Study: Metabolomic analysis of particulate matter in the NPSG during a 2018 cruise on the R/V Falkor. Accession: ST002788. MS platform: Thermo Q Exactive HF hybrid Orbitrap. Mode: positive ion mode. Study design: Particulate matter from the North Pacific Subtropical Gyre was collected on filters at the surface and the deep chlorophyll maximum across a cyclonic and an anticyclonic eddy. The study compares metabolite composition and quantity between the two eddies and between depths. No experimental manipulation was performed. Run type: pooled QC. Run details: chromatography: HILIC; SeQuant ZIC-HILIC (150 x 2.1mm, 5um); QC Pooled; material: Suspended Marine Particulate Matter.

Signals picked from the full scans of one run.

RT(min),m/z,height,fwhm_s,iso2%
10.33,175.112,4.3e4,25,-
10.36,106.050,2.1e5,13,-
10.37,118.062,1.8e5,13,-
10.37,163.033,7.0e4,192,-
10.37,95.546,5.3e4,42,-
10.37,117.091,4.1e4,9,-
10.37,159.065,3.9e4,7,-
10.39,364.233,9.0e4,200,-
10.39,396.037,4.1e4,6,-
10.40,232.155,8.2e4,355,-
10.40,182.060,6.0e4,12,-
10.40,184.105,5.4e4,165,-
10.40,354.940,5.0e4,14,-
10.40,198.149,4.4e4,19,-
10.40,177.055,4.3e4,43,-
10.40,289.165,4.0e4,9,-
10.42,348.071,1.7e5,18,-
10.42,135.117,8.0e4,337,-
10.42,376.197,4.3e4,5,-
10.42,272.186,4.1e4,11,-
10.42,243.159,4.0e4,7,-
10.43,72.081,1.4e5,14,-
10.43,238.052,1.2e5,13,30
10.43,88.113,8.7e4,144,-
10.43,221.088,5.7e4,8,-
10.43,173.117,4.9e4,24,-
10.43,310.311,4.7e4,8,-
10.43,410.239,4.6e4,10,-
10.43,103.087,4.6e4,12,-
10.43,337.205,4.5e4,24,-
10.43,225.123,4.4e4,20,-
10.45,99.081,1.2e5,206,-
10.45,145.061,6.8e4,10,-
10.45,264.181,5.4e4,21,-
10.45,218.103,5.2e4,40,-
10.45,167.143,4.9e4,33,-
10.45,285.133,4.7e4,14,-
10.45,97.040,4.2e4,14,-
10.45,266.124,4.1e4,17,-
10.45,299.185,3.9e4,7,-
10.45,100.087,3.7e4,10,-
10.45,115.557,3.3e4,7,-
10.46,63.058,4.2e4,6,-
10.46,106.066,4.0e4,14,-
10.48,224.037,6.4e4,143,-
10.48,187.144,5.3e4,18,-
10.48,287.149,4.8e4,36,-
10.49,276.181,9.7e4,153,-
10.49,354.060,8.8e4,17,-
10.49,143.067,8.0e4,78,-
10.49,156.102,7.6e4,202,-
10.49,185.026,7.2e4,131,-
10.49,273.133,6.6e4,202,-
10.49,166.098,6.2e4,52,-
10.49,182.024,4.5e4,37,-
10.49,279.002,4.2e4,21,-
10.49,108.081,4.1e4,30,-
10.51,168.044,1.4e5,199,-
10.51,95.049,8.3e4,23,-
10.51,416.051,6.8e4,24,-
10.51,259.118,4.8e4,19,-
10.51,179.054,4.8e4,16,-
10.51,96.081,4.8e4,175,-
10.51,98.995,4.1e4,142,-
10.51,434.239,3.6e4,14,-
10.52,348.202,1.3e5,202,-
10.52,411.989,9.7e4,81,-
10.52,420.259,6.5e4,157,-
10.52,374.217,6.2e4,24,-
10.52,149.133,4.7e4,91,-
10.52,397.972,4.6e4,27,-
10.52,422.239,4.4e4,16,-
10.52,227.091,4.2e4,9,-
10.52,295.191,4.0e4,4,-
10.52,136.022,3.6e4,7,-
10.54,147.117,6.2e4,199,-
10.54,259.008,5.3e4,32,-
10.54,143.107,5.0e4,9,-
10.54,222.149,3.8e4,14,-
10.54,141.000,3.7e4,4,-
10.55,165.064,1.0e5,129,-
10.55,140.021,1.0e5,197,-
10.55,501.914,4.4e4,14,-
10.55,96.089,4.4e4,85,-
10.55,96.045,4.3e4,14,-
10.55,360.238,3.4e4,7,-
10.57,308.991,5.5e4,140,-
10.57,83.038,4.6e4,31,-
10.57,140.067,3.3e4,12,-
10.60,313.044,4.1e4,6,-
10.60,139.087,4.0e4,10,-
10.60,464.993,3.7e4,8,-
10.61,360.202,5.1e4,17,-
10.61,192.102,3.9e4,13,-
10.63,175.071,8.8e4,14,-
10.63,327.180,4.8e4,22,-
10.63,226.108,4.1e4,23,-
10.64,93.041,4.2e4,27,-
10.64,413.988,4.0e4,5,-
10.64,111.067,3.9e4,8,-
10.66,60.058,7.3e4,52,-
10.66,118.123,3.4e4,11,-
10.67,176.103,1.7e5,12,-
10.67,95.050,8.7e4,13,-
10.67,173.081,7.2e4,109,-
10.67,144.052,3.8e4,5,-
10.69,161.133,3.5e4,9,-
10.71,159.077,1.4e5,12,-
10.71,176.026,4.9e4,12,-
10.71,310.310,3.9e4,15,-
10.71,272.970,3.8e4,7,-
10.71,354.940,3.7e4,16,-
10.71,140.079,3.6e4,9,-
10.72,101.985,5.1e4,18,-
10.72,221.117,4.4e4,16,-
10.72,179.997,4.2e4,17,-
10.74,272.149,4.3e4,26,-
10.74,126.035,4.3e4,23,-
10.74,123.965,3.6e4,7,-
10.75,292.063,7.1e4,15,-
10.75,376.197,4.5e4,16,-
10.75,91.543,3.6e4,6,-
10.77,259.031,9.4e4,11,-
10.77,85.029,4.7e4,19,-
10.78,318.112,4.9e4,33,-
10.78,271.191,3.8e4,9,-
10.80,211.057,1.9e5,13,-
10.80,107.050,3.4e4,5,-
10.81,102.055,1.8e5,12,-
10.81,252.083,1.4e5,13,-
10.81,105.070,1.1e5,439,-
10.81,233.039,4.9e4,6,-
10.81,229.067,4.7e4,5,-
10.81,226.144,4.0e4,14,-
10.83,216.123,5.4e4,21,-
10.83,336.096,5.3e4,9,-
10.83,83.536,5.2e4,35,-
10.83,295.191,3.9e4,12,-
10.83,192.102,3.8e4,5,-
10.83,235.133,3.3e4,15,-
10.84,182.045,1.3e5,87,-
10.84,285.145,1.2e5,10,-
10.84,334.223,4.6e4,35,-
10.84,498.951,4.2e4,16,-
10.84,285.133,4.1e4,14,-
10.84,357.191,3.7e4,7,-
10.86,360.202,4.9e4,54,-
10.86,83.086,4.1e4,11,-
10.86,251.164,3.4e4,11,-
10.87,142.054,1.9e5,199,-
10.87,209.154,5.7e4,195,-
10.87,275.149,4.4e4,37,-
10.87,396.037,4.2e4,7,-
10.89,95.049,8.8e4,9,-
10.89,182.078,6.3e4,194,-
10.89,335.189,4.5e4,34,-
10.89,101.985,3.7e4,5,-
10.90,83.050,5.6e4,199,-
10.90,269.035,5.4e4,25,-
10.90,227.091,5.1e4,20,-
10.90,264.181,4.7e4,13,-
10.90,374.217,4.5e4,90,-
10.90,207.138,4.3e4,39,-
10.90,71.050,4.2e4,60,-
10.90,226.107,4.2e4,13,-
10.90,259.008,4.2e4,12,-
10.92,154.123,4.8e4,45,-
10.92,139.087,3.3e4,6,-
10.93,85.065,6.0e4,202,-
10.93,360.150,4.6e4,13,-
10.93,108.081,4.6e4,52,-
10.93,454.961,3.9e4,6,-
10.93,233.981,3.6e4,7,-
10.95,371.187,1.0e5,12,-
10.95,152.047,4.0e4,25,-
10.95,249.185,3.7e4,6,-
10.95,106.038,3.7e4,24,-
10.96,418.160,2.2e5,14,-
10.96,336.326,4.7e4,22,-
10.96,126.035,4.4e4,79,-
10.96,147.081,4.0e4,11,-
10.98,95.546,5.9e4,12,-
10.98,259.118,4.8e4,68,-
10.98,138.055,3.7e4,6,-
10.99,97.040,4.0e4,29,-
10.99,87.056,3.8e4,11,-
10.99,238.067,3.8e4,8,-
10.99,279.001,3.7e4,32,-
10.99,159.065,3.5e4,13,-
11.01,162.076,5.8e4,11,-
11.01,377.146,4.8e4,9,-
11.02,88.040,6.9e4,42,-
11.02,287.149,5.1e4,121,-
11.02,89.060,4.8e4,29,-
11.02,376.197,4.6e4,27,-
11.02,299.185,3.9e4,12,-
11.04,184.073,2.1e5,23,-
11.04,236.113,6.3e4,15,-
11.04,137.133,5.3e4,54,-
11.04,242.139,5.0e4,122,-
